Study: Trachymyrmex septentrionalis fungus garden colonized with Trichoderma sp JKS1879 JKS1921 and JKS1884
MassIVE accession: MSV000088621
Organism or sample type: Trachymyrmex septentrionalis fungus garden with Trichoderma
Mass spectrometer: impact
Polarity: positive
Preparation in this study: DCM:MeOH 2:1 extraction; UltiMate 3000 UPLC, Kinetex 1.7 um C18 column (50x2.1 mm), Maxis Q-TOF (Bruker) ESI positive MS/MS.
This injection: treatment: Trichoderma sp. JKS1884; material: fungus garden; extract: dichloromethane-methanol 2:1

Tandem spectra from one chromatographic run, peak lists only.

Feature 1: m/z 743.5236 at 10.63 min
     peak_mz  INTENSITY %
=========================
    184.0780            4
    187.1155            4
    307.1699            4
    333.2039           39
    377.3219            9
    433.3052          100
    434.3110           23
    435.3009            3
    492.3118            8
    505.3295            7
    547.3671            3
    741.4925            5
    743.5232           20

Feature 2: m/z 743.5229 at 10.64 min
     peak_mz  INTENSITY %
=========================
    184.0742            6
    331.1831            5
    333.2021           25
    334.2061            9
    377.3196           13
    378.3232            8
    433.3070          100
    434.3080           28
    435.3144            7
    451.3183            5
    617.4177           18
    657.4415            5
    741.4932            5
    743.5268           30

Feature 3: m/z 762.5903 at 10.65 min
     peak_mz  INTENSITY %
=========================
    184.0745          100
    185.0772            7
    334.1259            5
    362.1969            5
    377.3150            5
    408.2079            5
    418.2518            5
    426.2119            5
    494.3453            5
    538.3394           12
    650.4619           20
    651.4715           15
    652.4706            5
    762.5911           52

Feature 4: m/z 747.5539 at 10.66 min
     peak_mz  INTENSITY %
=========================
    207.1013           10
    333.2039            3
    367.3625            6
    433.3075          100
    434.3105           28
    435.3158            4
    492.3312            3
    505.3230            4
    617.4186           53
    618.4193           20
    619.4225            6
    729.5349            4
    745.5394            6
    747.5566           19

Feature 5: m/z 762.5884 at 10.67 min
     peak_mz  INTENSITY %
=========================
    184.0756          100
    185.0807            9
    216.1376            5
    262.1446            7
    306.1260            9
    362.1947            4
    418.2615            6
    538.3316            8
    605.4630            4
    606.4805            4
    650.4598           16
    651.4651            9
    760.5759            6
    762.5908           52

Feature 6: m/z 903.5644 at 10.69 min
     peak_mz  INTENSITY %
=========================
    460.2190           19
    492.2508           29
    505.2232           14
    519.2390           28
    520.2421           98
    521.2473           45
    548.2742           23
    575.2652           14
    606.2836           89
    607.2861           36
    635.2863           13
    886.5592           23
    887.5641           11
    903.5651          100

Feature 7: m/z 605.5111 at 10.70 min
     peak_mz  INTENSITY %
=========================
    109.1073            4
    267.2664            8
    268.2668            3
    282.3096            3
    284.2951           18
    296.3294            7
    323.3331            8
    340.3951            3
    352.3941            6
    354.3647            4
    438.3231            3
    590.6522            5
    603.4485            4
    605.5123          100

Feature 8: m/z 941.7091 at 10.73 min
     peak_mz  INTENSITY %
=========================
    317.2070           23
    335.2164           25
    461.3621           18
    541.3830           18
    597.3748           16
    701.5050           32
    765.5287           57
    766.5349           29
    835.6067           38
    836.6093           35
    853.6172          100
    854.6210           56
    923.6964           18
    941.7023           22

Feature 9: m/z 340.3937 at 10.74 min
     peak_mz  INTENSITY %
=========================
    119.0881            5
    180.1749            5
    212.2425            5
    226.2645            6
    254.2765            6
    272.2949           12
    338.3014            5
    338.3811            9
    340.3922          100

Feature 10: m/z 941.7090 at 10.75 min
     peak_mz  INTENSITY %
=========================
    335.2188           50
    377.2651           28
    449.2848           24
    629.4688           33
    701.4938           38
    713.4979           25
    724.5257           32
    765.5218           33
    835.6104           69
    836.6216           25
    853.6207          100
    854.6234           49
    855.6270           26
    941.7159           28

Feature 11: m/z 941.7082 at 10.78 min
     peak_mz  INTENSITY %
=========================
    181.0483           31
    335.2182           41
    461.3569           34
    541.3822           26
    629.4704           45
    683.4831           28
    701.5004           48
    723.5115           40
    724.5250           59
    725.5308           26
    741.5294           61
    853.6203          100
    854.6218           43
    941.7090           38

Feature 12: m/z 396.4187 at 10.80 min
     peak_mz  INTENSITY %
=========================
     95.0914            8
    157.0889            5
    196.1983            4
    279.1405            5
    296.3371            4
    310.3422            5
    327.3662            4
    336.3733            5
    378.4038           19
    379.4232            5
    394.4353            7
    396.4174          100

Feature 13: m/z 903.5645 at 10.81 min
     peak_mz  INTENSITY %
=========================
    109.1110            6
    474.2334            5
    515.2444           10
    516.2367           10
    547.2679            5
    548.2763            6
    575.2609           51
    576.2735           10
    593.2717            5
    635.2938            5
    661.3001          100
    662.3019           29
    663.3021           13
    903.5526           22

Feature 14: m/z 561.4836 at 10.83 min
     peak_mz  INTENSITY %
=========================
    203.1333            3
    252.2687            3
    256.3019            5
    257.2963            3
    263.2370            4
    282.3174            5
    284.3300           15
    312.3646            8
    340.3884            8
    559.3715            6
    559.4261            4
    559.4655            4
    559.5165           12
    561.4834          100

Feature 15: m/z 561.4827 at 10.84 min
     peak_mz  INTENSITY %
=========================
    219.1720            1
    235.0513            2
    253.1082            2
    256.3056            3
    284.2988            2
    284.3295            9
    306.3013            1
    312.3567            7
    340.3973            5
    394.2892            1
    434.3935            2
    545.7435            2
    559.5165            5
    561.4844          100

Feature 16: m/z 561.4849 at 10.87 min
     peak_mz  INTENSITY %
=========================
    135.0786            2
    192.1492            2
    256.2935            3
    282.3180            2
    284.3279            6
    310.3119            4
    312.3330            2
    312.3620            9
    333.2306            2
    340.3909            4
    393.2785            2
    502.4349            2
    559.5106            3
    561.4849          100

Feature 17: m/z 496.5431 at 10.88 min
     peak_mz  INTENSITY %
=========================
    166.0634            5
    240.2635            5
    258.2848            6
    268.2990           18
    269.3070            6
    282.3172            9
    284.3404            6
    285.3354            6
    300.3230           46
    301.3257            7
    340.4099            5
    494.5138           15
    494.5628          100
    496.5387           30

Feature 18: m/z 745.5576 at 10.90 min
     peak_mz  INTENSITY %
=========================
    135.1228            4
    184.0770           12
    231.1408            3
    241.0660            3
    277.2065            4
    354.3791            3
    409.1883            4
    431.2914            6
    462.2987            3
    521.3105            7
    633.4328           25
    634.4342           11
    635.4440            5
    745.5604          100

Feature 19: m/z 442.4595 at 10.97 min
     peak_mz  INTENSITY %
=========================
     99.1268            9
    254.2827           11
    282.3145           28
    283.3190           13
    296.3277           11
    300.3257           42
    301.3342           10
    338.3763          100
    339.3708           15
    340.3951           88
    341.3961           27
    356.3921           70
    357.3875           17
    424.4460           27

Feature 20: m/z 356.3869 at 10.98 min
     peak_mz  INTENSITY %
=========================
    282.3153           12
    300.3246          100
    301.3286           20
    310.3478            4
    354.4074           67

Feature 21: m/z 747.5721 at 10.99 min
     peak_mz  INTENSITY %
=========================
    321.2246            1
    411.1909            1
    433.3013            2
    463.2912            3
    521.3087            2
    523.3203            6
    524.3224            2
    633.4295            4
    634.4204            1
    635.4464           14
    636.4483            8
    744.5956            1
    745.5579           13
    747.5745          100

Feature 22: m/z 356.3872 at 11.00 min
     peak_mz  INTENSITY %
=========================
    282.3153           11
    300.3248          100
    301.3279           22
    354.4073           57

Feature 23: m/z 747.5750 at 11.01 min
     peak_mz  INTENSITY %
=========================
    135.1212            2
    184.0713            3
    335.2075            2
    410.1868            3
    463.2842            7
    521.3123            5
    523.3237            6
    633.4287            6
    634.4442            3
    635.4509           23
    636.4561            6
    637.4583            3
    745.5526           25
    747.5754          100

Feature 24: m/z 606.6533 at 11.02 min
     peak_mz  INTENSITY %
=========================
    267.2740            5
    282.3155            3
    284.2823            3
    284.3268            4
    296.3343            3
    297.3332            2
    298.3071            3
    323.3307            8
    324.3322            4
    338.3716            4
    340.3910            2
    352.3957            4
    604.6447            3
    606.6523          100

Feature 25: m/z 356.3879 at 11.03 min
     peak_mz  INTENSITY %
=========================
    282.3156           12
    300.3259          100
    301.3296           19
    354.4088           52

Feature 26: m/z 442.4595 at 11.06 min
     peak_mz  INTENSITY %
=========================
    156.1798           13
    212.2392           13
    282.3208           18
    283.3226           11
    300.3262           18
    338.3797           81
    339.3770           14
    340.3899           91
    341.3978           34
    342.4072           14
    356.3850          100
    357.3949           18
    358.4094           10
    424.4553           13

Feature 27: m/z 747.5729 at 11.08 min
     peak_mz  INTENSITY %
=========================
    184.0848            4
    291.1121            3
    335.2153            2
    464.1916            2
    521.3070            6
    523.3229            6
    616.4707            2
    633.4328           14
    634.4647            5
    634.5395            2
    635.4444           24
    636.4476           10
    745.5607           38
    747.5737          100

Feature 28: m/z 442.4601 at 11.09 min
     peak_mz  INTENSITY %
=========================
    282.3120           17
    300.3253           16
    328.3602           11
    338.3761           65
    339.3721           21
    340.3919          100
    341.3951           18
    342.3997            8
    356.3869           94
    357.3867           21
    394.4346            8
    395.4587           10
    424.4569           22
    425.4513           11

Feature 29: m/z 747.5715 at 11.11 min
     peak_mz  INTENSITY %
=========================
     95.0870            4
    135.1191            5
    165.1731            5
    307.3000            4
    521.3030            4
    522.3051            7
    523.3235            5
    524.3198            4
    633.3666            7
    633.4333           32
    634.4348           18
    635.4571           13
    745.5562          100
    747.5712           65

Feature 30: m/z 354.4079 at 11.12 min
     peak_mz  INTENSITY %
=========================
    126.1028            1
    162.9496            1
    189.1097            1
    221.1129            1
    272.2802            1
    282.3180            3
    300.3258           16
    301.3314            1
    310.3442            3
    352.3966            1
    354.4080          100

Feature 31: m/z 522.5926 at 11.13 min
     peak_mz  INTENSITY %
=========================
    113.0675            2
    163.9980            2
    254.2861            3
    268.3026            9
    269.3022            3
    270.3177            5
    284.3251            2
    285.3353            4
    296.3287           10
    323.3334            6
    352.3579            3
    370.3733            2
    520.5808            4
    522.5931          100

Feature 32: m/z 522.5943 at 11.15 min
     peak_mz  INTENSITY %
=========================
    267.2652            2
    268.2982            8
    270.3169            4
    282.3166            2
    284.3323            2
    296.3305            8
    297.3414            3
    323.3305            3
    324.3430            3
    328.3558            5
    506.5696            3
    520.5337            2
    520.5794            7
    522.5940          100

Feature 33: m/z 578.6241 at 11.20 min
     peak_mz  INTENSITY %
=========================
    267.2713            5
    268.2999            4
    282.3225            8
    295.3019            5
    296.3345            6
    300.3247           25
    326.3712            9
    338.3751            6
    562.6292            6
    563.6367            5
    576.4180            6
    576.6155            7
    576.6573            8
    578.6228          100

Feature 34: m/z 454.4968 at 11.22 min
     peak_mz  INTENSITY %
=========================
    126.0274            3
    198.2304            4
    200.2403            5
    216.2303            5
    282.3151           15
    284.2929            5
    284.3333           13
    285.3381            4
    298.3116            4
    300.3254           19
    338.3797            4
    356.3853            3
    366.4174            3
    452.5161          100

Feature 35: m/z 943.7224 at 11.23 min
     peak_mz  INTENSITY %
=========================
    181.0508           23
    353.1581           28
    377.2601           30
    449.2865           21
    461.3620           49
    600.3966           19
    671.4710           18
    684.4892           29
    701.5012           23
    837.6163           24
    838.6273           18
    855.6349          100
    856.6426           29
    943.7265           29

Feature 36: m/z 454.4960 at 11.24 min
     peak_mz  INTENSITY %
=========================
    131.0909            3
    182.0562            3
    282.3153           13
    283.3178            4
    284.3330            7
    298.3109            4
    299.3160            5
    300.3208           15
    301.3330            5
    328.3781            4
    339.3867            3
    394.4378            4
    452.5182          100

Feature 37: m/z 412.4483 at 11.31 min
     peak_mz  INTENSITY %
=========================
    172.2113            7
    173.1308            6
    254.2781           11
    268.2934            7
    282.3110           13
    284.3356           13
    300.3202           20
    301.3112            7
    354.4007            8
    356.3830           19
    357.3829            9
    395.4434            6
    410.4228           14
    410.4716          100

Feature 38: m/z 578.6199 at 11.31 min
     peak_mz  INTENSITY %
=========================
    122.0732            8
    123.1255            7
    239.2313            9
    249.2536            7
    267.2644           11
    268.2744            7
    300.3293           27
    301.3297           11
    312.3631           11
    324.3604            8
    562.6181           10
    576.4175            9
    576.6373           23
    578.6229          100

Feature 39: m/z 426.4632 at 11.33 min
     peak_mz  INTENSITY %
=========================
    188.2045           11
    254.2884           15
    256.2923            6
    272.2885           11
    282.3055            9
    283.3240           10
    296.3297            8
    300.3311           23
    310.3405           15
    312.3630           13
    338.3767           17
    372.3824           11
    424.4875          100
    426.4612           20

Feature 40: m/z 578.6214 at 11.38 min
     peak_mz  INTENSITY %
=========================
    267.2711            8
    268.2977            7
    270.3177           14
    271.3105            9
    284.3302            7
    296.3262           14
    300.3249           52
    324.3631           11
    325.3748            8
    326.3770            8
    562.6132            8
    575.4210            8
    576.6454           13
    578.6273          100

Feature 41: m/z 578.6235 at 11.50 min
     peak_mz  INTENSITY %
=========================
    110.0606            5
    239.2386            9
    240.2421            5
    267.2701            9
    271.3101            5
    295.2973            4
    296.3327           12
    297.3370            5
    300.3249           33
    326.3731            5
    352.3954           13
    562.6162            6
    576.6485           10
    578.6253          100

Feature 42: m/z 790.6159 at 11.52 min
     peak_mz  INTENSITY %
=========================
    146.0213            3
    177.1128            3
    184.0752          100
    185.0791           20
    289.2486            3
    420.2680           17
    421.2669            5
    722.6277           79
    723.6376           32
    724.6273           14
    725.6323            4

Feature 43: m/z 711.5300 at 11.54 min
     peak_mz  INTENSITY %
=========================
    377.3192            5
    431.2924          100
    432.2941           34
    433.2953            8
    495.2533            5
    551.3262            5
    552.3328            4
    622.0166            6
    711.5306           39

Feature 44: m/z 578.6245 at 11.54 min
     peak_mz  INTENSITY %
=========================
    111.1206            4
    267.2605            5
    270.3180            4
    282.3309            5
    284.3323            5
    295.2994            5
    296.3231            6
    300.3231           28
    324.3303            5
    324.3645            4
    326.3797            4
    352.3892            4
    576.6280           13
    578.6232          100

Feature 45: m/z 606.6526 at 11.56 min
     peak_mz  INTENSITY %
=========================
    267.2657            7
    284.2906            8
    285.2959            4
    296.3333            7
    323.3340            9
    324.3387            6
    352.3669            3
    352.3932            5
    356.3830            3
    588.6551            2
    590.6414            3
    591.6680            3
    604.6436            7
    606.6507          100

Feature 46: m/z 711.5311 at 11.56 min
     peak_mz  INTENSITY %
=========================
    282.2762            5
    413.2811            5
    431.2892          100
    432.2195            4
    432.2917           29
    433.2956            5
    495.2680           10
    496.2619            4
    551.3213            6
    552.3342            4
    607.3900            4
    608.3870            4
    693.5190            4
    711.5342           44

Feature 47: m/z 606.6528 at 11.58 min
     peak_mz  INTENSITY %
=========================
    267.2661            7
    282.2771            2
    284.2938            8
    284.3321            2
    296.3245            3
    300.3272            2
    323.3303            6
    338.3831            2
    352.3923            4
    353.3866            2
    356.3977            2
    590.6611            5
    604.6713            4
    606.6521          100

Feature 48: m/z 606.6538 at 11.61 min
     peak_mz  INTENSITY %
=========================
    267.2689            5
    284.2939            9
    284.3244            4
    285.2922            3
    296.3274            5
    297.3403            2
    323.3295            5
    324.3397            2
    324.3620            2
    340.3956            3
    352.3900            4
    353.3958            2
    604.6771            3
    606.6515          100

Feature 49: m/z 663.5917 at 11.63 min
     peak_mz  INTENSITY %
=========================
    111.0907            5
    115.0863            6
    142.0544            4
    235.1339            3
    284.2920            7
    300.3247           11
    301.3275            4
    340.3443            3
    352.2825            7
    487.0412            4
    551.3292            4
    661.6050            7
    661.7110            5
    663.5873          100

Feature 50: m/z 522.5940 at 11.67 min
     peak_mz  INTENSITY %
=========================
    252.2775            1
    268.2995           11
    270.3116            2
    271.3192            1
    272.2925            2
    284.3257            4
    285.3483            2
    296.3276           10
    297.3305            2
    300.3207            2
    354.3675            3
    506.5634            2
    520.5820            5
    522.5933          100

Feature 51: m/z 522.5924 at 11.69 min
     peak_mz  INTENSITY %
=========================
    133.9778            2
    178.0958            2
    267.2706            3
    268.2981           13
    269.3019            3
    270.3068            4
    284.3318            3
    296.3339            9
    297.3307            2
    298.3443            2
    338.3870            3
    506.5568            5
    520.5872           10
    522.5940          100

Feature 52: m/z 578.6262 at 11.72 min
     peak_mz  INTENSITY %
=========================
    267.2618            5
    270.2838            4
    282.3172            8
    295.3055            5
    296.3280            9
    298.3492            3
    300.3240           23
    301.3265            4
    323.3362            5
    324.3600            5
    338.3669            3
    562.6295            6
    576.6389            8
    578.6235          100

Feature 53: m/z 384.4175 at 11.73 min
     peak_mz  INTENSITY %
=========================
    128.1452            5
    196.1185            5
    212.2366           14
    250.9798            6
    254.2873           70
    255.2857            9
    256.2953            8
    272.2919           43
    273.3009           12
    275.3090            8
    285.1732            5
    328.3543            6
    382.4392          100
    384.4181           16

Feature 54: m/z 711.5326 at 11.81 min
     peak_mz  INTENSITY %
=========================
    191.1783            4
    379.3290            8
    433.3078          100
    434.3078           26
    435.3030            6
    451.3161            5
    495.2666           14
    551.3297           12
    552.3336           10
    607.3750            8
    607.4082            9
    608.3900            5
    664.4617            5
    711.5367           49

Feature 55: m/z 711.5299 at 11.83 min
     peak_mz  INTENSITY %
=========================
    211.1442            6
    368.3505            5
    433.3086          100
    434.3114           31
    435.3162            8
    439.1994           11
    495.2494            9
    496.2630            5
    551.3233            9
    607.3843           11
    608.4102            5
    664.4509            6
    709.1665            6
    711.5298           39

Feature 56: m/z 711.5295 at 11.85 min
     peak_mz  INTENSITY %
=========================
    116.0721            7
    118.0938            5
    237.1125            5
    285.2214            5
    433.3060          100
    434.3065           28
    435.3136            6
    495.2697            9
    551.3253           13
    552.2286            5
    553.3277            6
    709.4661            5
    709.5867           10
    711.5285           31

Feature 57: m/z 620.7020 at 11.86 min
     peak_mz  INTENSITY %
=========================
    270.2867            8
    282.2729           10
    282.3157            9
    289.9488            9
    300.3259           83
    331.9496            8
    340.3936            8
    393.9667           15
    415.9746           18
    477.9859           30
    540.0041           69
    558.0261           17
    618.6859           13
    620.7069          100

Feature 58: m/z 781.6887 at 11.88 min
     peak_mz  INTENSITY %
=========================
    104.1140            5
    124.0970            8
    146.9854           39
    176.0941            6
    184.0746          100
    213.0688            6
    239.1523            5
    433.3047            6
    577.5156           13
    578.5129            8
    693.5309            5
    712.5531            7
    724.5116            5
    781.6893           90

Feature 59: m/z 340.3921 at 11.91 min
     peak_mz  INTENSITY %
=========================
    125.1028            5
    213.0433            5
    296.1931            8
    338.3823           16
    340.3933          100

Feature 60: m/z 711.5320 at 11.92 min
     peak_mz  INTENSITY %
=========================
    433.3038          100
    434.3112           28
    435.3163            5
    711.5320           40

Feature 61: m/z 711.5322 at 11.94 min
     peak_mz  INTENSITY %
=========================
    433.3058          100
    434.3100           29
    435.3158            7
    451.3171            4
    711.5338           29

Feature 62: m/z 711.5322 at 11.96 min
     peak_mz  INTENSITY %
=========================
    433.3062          100
    434.3065           27
    435.3055            3
    711.5325           26

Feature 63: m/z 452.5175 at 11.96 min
     peak_mz  INTENSITY %
=========================
    157.0213            2
    187.0290            3
    200.2356            3
    229.2667            3
    284.3313           14
    300.2625            2
    300.3184            9
    320.1143            3
    328.3543           11
    338.3650            3
    366.4083            4
    387.9655            3
    450.5051            6
    452.5171          100

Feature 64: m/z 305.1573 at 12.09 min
     peak_mz  INTENSITY %
=========================
    177.1156            3
    212.2357            4
    305.1569          100

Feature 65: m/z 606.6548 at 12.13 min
     peak_mz  INTENSITY %
=========================
     97.1103            1
    267.2703            4
    282.3145            3
    284.3027            2
    284.3354            1
    296.3294            8
    300.3040            2
    323.3268            2
    324.3282            2
    327.3724            1
    352.3929            6
    590.6605            2
    604.6473            3
    606.6536          100

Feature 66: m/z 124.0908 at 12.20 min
     peak_mz  INTENSITY %
=========================
    105.0653            7
    107.0634            5
    107.0766            9
    120.0880            6
    121.0903            5
    122.0986           23
    124.0915          100

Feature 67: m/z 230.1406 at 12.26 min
     peak_mz  INTENSITY %
=========================
    107.0410            2
    107.0644           21
    121.0796            3
    124.0904           28
    125.0950            5
    131.0641            4
    148.0909           35
    149.0862           20
    150.0878            3
    172.0890           10
    173.0851            2
    189.1158           19
    190.1132            2
    230.1408          100

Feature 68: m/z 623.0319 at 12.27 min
     peak_mz  INTENSITY %
=========================
    289.9435           10
    331.9562           12
    351.9588            7
    393.9685           20
    413.9750            9
    415.9708           16
    455.9863           18
    457.9813            9
    475.9921           19
    477.9890           40
    540.0057           99
    541.0059           16
    558.0156           31
    623.0325          100

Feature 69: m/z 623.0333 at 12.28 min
     peak_mz  INTENSITY %
=========================
    289.9435            8
    290.9259            7
    331.9534           16
    351.9599            8
    393.9693           21
    413.9718           15
    415.9714           15
    455.9875           21
    475.9913           22
    477.9889           37
    540.0049           99
    541.0164            8
    558.0161           32
    623.0325          100

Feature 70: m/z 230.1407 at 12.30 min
     peak_mz  INTENSITY %
=========================
    107.0640           23
    108.0607            2
    124.0915           41
    125.0929            2
    131.0645            3
    148.0886           23
    149.0855           24
    150.0894            2
    171.0736            1
    172.0895            8
    173.0884            2
    189.1150           16
    190.1135            3
    230.1411          100

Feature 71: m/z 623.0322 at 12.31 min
     peak_mz  INTENSITY %
=========================
    289.9436            7
    331.9537           12
    351.9603            9
    393.9685           22
    413.9753           15
    415.9723           15
    455.9886           21
    457.9824            6
    475.9954           21
    477.9884           36
    540.0065          100
    541.0073           11
    558.0172           31
    623.0323           99

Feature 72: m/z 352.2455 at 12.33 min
     peak_mz  INTENSITY %
=========================
    100.1189           51
    114.1315           94
    115.1331           29
    120.0835           39
    172.0954           21
    175.1188           20
    185.1013           17
    230.1412          100
    231.1487           28
    233.1674           57
    253.1631           16
    258.1721           16
    261.1622           18
    283.0561           16

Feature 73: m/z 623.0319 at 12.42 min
     peak_mz  INTENSITY %
=========================
    289.9431            7
    331.9520           11
    351.9597            8
    393.9688           21
    413.9754           13
    415.9724           15
    455.9838           18
    457.9830            6
    475.9916           21
    477.9880           35
    540.0048          100
    541.0085           10
    558.0152           32
    623.0318           97

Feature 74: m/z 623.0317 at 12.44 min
     peak_mz  INTENSITY %
=========================
    289.9422            6
    331.9535           11
    351.9587           10
    393.9696           22
    413.9752           15
    415.9716           15
    455.9867           21
    457.9840            7
    475.9925           23
    477.9893           37
    540.0052          100
    541.0048           12
    558.0164           30
    623.0309           90

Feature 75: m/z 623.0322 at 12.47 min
     peak_mz  INTENSITY %
=========================
    289.9437            6
    331.9525           12
    351.9594            7
    393.9695           20
    413.9740           16
    415.9717           13
    455.9853           16
    457.9813            7
    475.9917           22
    477.9875           37
    540.0049           98
    541.0090           12
    558.0165           31
    623.0310          100

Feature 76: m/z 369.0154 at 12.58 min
     peak_mz  INTENSITY %
=========================
    175.0153          100
    220.8598           68
    230.8940           65
    234.9069           65
    253.9006           73
    266.9084           70
    270.9650           68
    282.8849           69
    286.8535           65
    321.7649           88
    327.9955           85
    329.9591           67
    359.2611           67
    361.0156           69

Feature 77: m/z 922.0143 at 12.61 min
     peak_mz  INTENSITY %
=========================
    158.0189            3
    228.9316            3
    229.9118            3
    602.0169            3
    621.9615            3
    622.0358           15
    623.0318            7
    641.2729            4
    677.9828            4
    705.9692            7
    706.9916            3
    739.0204            3
    789.9901            4
    922.0126          100

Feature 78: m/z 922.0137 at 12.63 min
     peak_mz  INTENSITY %
=========================
    210.9247            3
    292.9096            3
    422.8469            2
    543.2873            2
    579.8674            2
    622.0281           14
    623.0425            4
    705.9998            5
    731.9363            3
    744.0903            3
    777.2219            3
    837.0288            4
    889.8244            2
    922.0151          100

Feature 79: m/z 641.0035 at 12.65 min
     peak_mz  INTENSITY %
=========================
    150.9403           11
    266.9077           11
    336.8151           14
    355.3210           12
    431.2022           13
    435.9712           11
    444.1465           13
    508.7030           15
    515.7828           12
    522.0023           13
    582.0084           19
    602.0169          100
    603.0099           20
    622.0278           41

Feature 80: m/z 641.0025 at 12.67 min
     peak_mz  INTENSITY %
=========================
    127.9875            7
    187.0364            7
    250.9389           11
    447.7117            7
    456.0005           13
    506.8799            8
    543.1298            8
    558.0485            7
    566.0534            7
    601.9543            7
    602.0170          100
    603.0405            8
    622.0311            8
    641.0048           11

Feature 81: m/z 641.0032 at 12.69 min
     peak_mz  INTENSITY %
=========================
    250.9395            9
    292.9131            7
    395.7729            8
    411.4542            6
    413.7357           15
    498.9026            6
    518.0052           10
    520.0082            6
    540.0127           14
    563.0076            8
    602.0243          100
    603.0204           13
    622.0237           23
    637.9538            7

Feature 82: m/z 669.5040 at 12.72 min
     peak_mz  INTENSITY %
=========================
    214.9159            4
    331.9503            4
    475.9895            4
    540.0068           19
    558.0145            4
    582.0295            4
    602.0278           25
    622.0306          100
    623.0399           14
    641.5170            5

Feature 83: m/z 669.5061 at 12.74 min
     peak_mz  INTENSITY %
=========================
    331.9562            4
    477.9748            4
    540.0026           14
    602.0170           34
    622.0287          100
    623.0288           17
    641.0040            6

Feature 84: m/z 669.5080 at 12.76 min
     peak_mz  INTENSITY %
=========================
    432.9429            4
    519.9942            4
    540.0058           15
    582.0089            6
    590.3101            4
    602.0277           26
    603.0203            4
    622.0282          100
    623.0314           21
    624.0171            6
    640.9989            4
    648.9877            3

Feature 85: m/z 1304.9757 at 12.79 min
     peak_mz  INTENSITY %
=========================
    210.1420            8
    622.0330           30
    623.0477            8
    631.2321            8
    683.9543           21
    685.9461           10
    701.9620          100
    702.9543           12
    703.9582           31
    712.9506            8
    795.2860            8
    861.6614           10
   1250.7061           11
   1304.9868           30

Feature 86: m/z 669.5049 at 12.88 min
     peak_mz  INTENSITY %
=========================
    539.9962            5
    582.0344            4
    602.0258           35
    622.0306          100
    623.0308           21
    640.9941            5
    641.0236            4
    648.4965            6
    648.9875           10
    649.4902            3
    650.0038            3

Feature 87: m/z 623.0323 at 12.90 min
     peak_mz  INTENSITY %
=========================
    289.9424            7
    331.9527           11
    351.9596            9
    393.9687           20
    413.9750           15
    415.9721           14
    455.9866           20
    457.9831            7
    475.9941           23
    477.9883           37
    540.0053          100
    541.0081           11
    558.0164           34
    623.0312           97

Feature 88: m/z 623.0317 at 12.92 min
     peak_mz  INTENSITY %
=========================
    289.9429            7
    331.9533           11
    351.9606            8
    393.9695           22
    413.9755           15
    415.9712           14
    455.9863           17
    457.9827            7
    475.9926           22
    477.9882           37
    540.0045          100
    541.0079           12
    558.0162           34
    623.0312           96

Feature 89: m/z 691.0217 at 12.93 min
     peak_mz  INTENSITY %
=========================
    393.9738           11
    435.9816           10
    455.9835           13
    477.9891           31
    520.0011           23
    540.0023          100
    541.0074           17
    582.0166           26
    583.0283           14
    602.0193           86
    603.0124           14
    622.0240           18
    638.9897           21
    673.9521           14

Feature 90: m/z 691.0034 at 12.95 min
     peak_mz  INTENSITY %
=========================
    477.9862           18
    519.9976           19
    540.0036           80
    542.0150            7
    562.0094           11
    582.0095           22
    602.0208          100
    603.0106           11
    622.0225           14
    638.9837            6
    648.9929           19
    649.9923           11
    655.9411            8
    675.9645           14

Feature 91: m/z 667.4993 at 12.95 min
     peak_mz  INTENSITY %
=========================
    125.9817            4
    477.9765            7
    540.0060            7
    602.0181           13
    622.0266          100
    623.0303           15
